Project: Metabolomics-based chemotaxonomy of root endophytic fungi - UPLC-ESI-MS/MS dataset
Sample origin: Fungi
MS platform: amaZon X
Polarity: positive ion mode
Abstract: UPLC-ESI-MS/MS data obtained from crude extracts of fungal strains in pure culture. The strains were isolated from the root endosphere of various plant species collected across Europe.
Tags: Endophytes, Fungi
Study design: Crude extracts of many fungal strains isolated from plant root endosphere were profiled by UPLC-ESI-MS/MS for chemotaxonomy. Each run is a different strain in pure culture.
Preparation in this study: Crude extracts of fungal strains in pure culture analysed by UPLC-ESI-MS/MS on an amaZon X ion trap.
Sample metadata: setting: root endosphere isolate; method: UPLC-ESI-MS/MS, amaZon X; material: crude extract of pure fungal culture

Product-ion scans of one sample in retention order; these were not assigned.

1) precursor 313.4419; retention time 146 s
    123.060|62
    169.059|39
    177.035|40
    211.178|36
    257.178|67
    267.140|49
    277.147|40
    295.026|100
    295.136|38
    297.308|50

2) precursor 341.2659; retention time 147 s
    163.178|37
    199.054|52
    227.121|36
    247.147|54
    296.834|56
    307.022|100
    311.147|33
    312.227|89
    321.335|35
    321.776|37

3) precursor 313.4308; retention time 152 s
    109.141|83
    111.037|51
    123.142|42
    125.038|61
    206.022|50
    237.166|39
    240.178|58
    257.272|63
    291.116|65
    296.251|100

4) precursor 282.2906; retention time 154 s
    114.052|13
    135.126|27
    161.084|14
    170.032|33
    182.201|28
    247.177|100
    248.220|31
    263.198|20
    265.155|96
    266.227|22

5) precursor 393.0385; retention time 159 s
    201.050|33
    213.141|56
    217.115|34
    249.126|60
    251.136|42
    267.054|38
    268.083|98
    367.053|35
    376.277|100
    377.341|44

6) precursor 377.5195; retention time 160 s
    155.049|28
    157.015|25
    159.147|39
    171.091|32
    197.072|30
    227.133|26
    251.156|100
    252.149|57
    253.136|29
    291.084|33

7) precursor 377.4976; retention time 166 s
    131.073|18
    161.178|21
    171.137|35
    183.137|22
    197.048|37
    251.129|100
    252.106|22
    253.203|36
    254.269|17
    293.174|20

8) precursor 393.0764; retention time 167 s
    227.135|32
    253.056|24
    260.709|32
    267.137|87
    268.092|100
    269.073|30
    329.073|37
    375.181|24
    376.188|41
    376.402|47

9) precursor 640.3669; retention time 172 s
    196.094|100
    214.192|78
    427.198|95
    447.022|62
    529.088|60
    580.081|60
    592.866|60
    605.206|78
    608.897|70
    620.726|77

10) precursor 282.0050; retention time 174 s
    109.024|14
    111.051|23
    163.130|21
    180.002|64
    191.134|21
    213.084|17
    247.223|100
    264.188|16
    265.309|29
    266.172|18

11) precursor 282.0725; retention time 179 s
    123.037|17
    137.166|36
    149.038|42
    180.035|100
    182.000|25
    184.170|27
    240.178|23
    247.205|100
    263.148|24
    265.168|69

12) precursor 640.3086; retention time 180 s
    196.142|100
    214.161|75
    427.231|40
    527.222|46
    532.242|39
    561.491|43
    577.753|69
    602.748|45
    620.879|72
    621.284|49

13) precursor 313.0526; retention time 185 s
    107.093|8
    145.074|48
    176.083|8
    177.032|100
    187.995|58
    189.052|19
    255.991|8
    284.116|10
    293.789|14
    295.134|13

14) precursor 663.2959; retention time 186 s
    495.246|37
    496.312|26
    511.163|13
    549.160|29
    551.241|100
    552.275|37
    607.208|86
    608.290|35
    615.906|12
    645.930|14

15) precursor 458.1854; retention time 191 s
    307.001|14
    338.113|16
    395.988|24
    413.972|66
    422.837|12
    428.275|14
    435.123|13
    439.015|14
    439.925|100
    441.008|25

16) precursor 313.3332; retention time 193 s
    135.082|37
    176.963|68
    214.866|34
    227.023|31
    240.084|31
    251.127|36
    269.247|30
    293.911|100
    294.991|36
    296.287|58

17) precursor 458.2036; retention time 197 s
    202.030|36
    338.183|36
    371.053|47
    397.957|38
    414.010|45
    423.305|37
    433.283|38
    440.082|100
    441.211|80
    442.233|44

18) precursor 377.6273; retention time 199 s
    159.149|28
    171.064|27
    197.173|15
    251.082|100
    252.092|17
    291.116|13
    293.168|14
    307.236|18
    315.346|13
    360.126|17

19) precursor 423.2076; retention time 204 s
    221.022|46
    229.148|43
    320.995|41
    351.147|44
    364.147|61
    378.149|63
    393.112|43
    404.087|100
    405.075|74
    406.063|64

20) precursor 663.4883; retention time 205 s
    336.185|17
    495.217|14
    496.202|23
    549.196|8
    550.232|19
    551.278|100
    607.309|86
    608.313|34
    643.696|13
    652.709|8

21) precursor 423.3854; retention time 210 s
    210.084|43
    247.001|66
    313.209|42
    356.053|43
    361.907|48
    386.834|61
    401.939|40
    403.462|40
    403.953|100
    407.214|83

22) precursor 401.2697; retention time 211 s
    133.061|100
    145.036|89
    177.012|93
    195.005|52
    206.995|49
    251.076|49
    295.077|48
    357.070|63
    363.869|44
    383.073|73

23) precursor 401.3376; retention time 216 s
    133.076|100
    145.141|42
    189.088|42
    195.045|31
    215.101|34
    239.047|29
    296.122|32
    313.143|43
    383.005|51
    384.060|30

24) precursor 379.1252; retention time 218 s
    157.102|78
    158.981|91
    171.120|91
    202.053|63
    251.113|52
    252.133|45
    253.240|100
    318.010|55
    361.001|46
    362.252|45

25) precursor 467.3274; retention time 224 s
    334.172|99
    335.027|78
    408.207|72
    420.913|69
    423.173|100
    424.895|79
    432.274|68
    435.085|68
    439.135|63
    449.086|83

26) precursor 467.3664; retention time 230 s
    362.179|30
    382.303|20
    405.151|20
    423.215|100
    430.997|25
    436.288|20
    447.940|63
    449.217|26
    450.836|25
    451.130|19

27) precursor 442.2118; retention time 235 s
    353.979|12
    368.984|39
    370.034|9
    380.011|28
    381.030|13
    398.010|100
    399.015|25
    415.979|25
    423.965|20
    424.963|20

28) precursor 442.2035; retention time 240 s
    350.960|11
    354.001|10
    368.962|29
    379.974|27
    380.973|14
    397.961|100
    398.990|25
    416.014|11
    417.049|6
    423.959|31

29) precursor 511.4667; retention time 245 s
    319.115|21
    361.023|20
    399.115|19
    423.203|27
    449.215|23
    452.134|28
    454.034|62
    467.171|100
    492.987|78
    495.166|25

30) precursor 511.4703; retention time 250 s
    317.020|23
    405.064|19
    423.242|35
    435.085|20
    451.714|24
    467.201|100
    491.906|32
    492.093|21
    493.212|63
    493.994|32
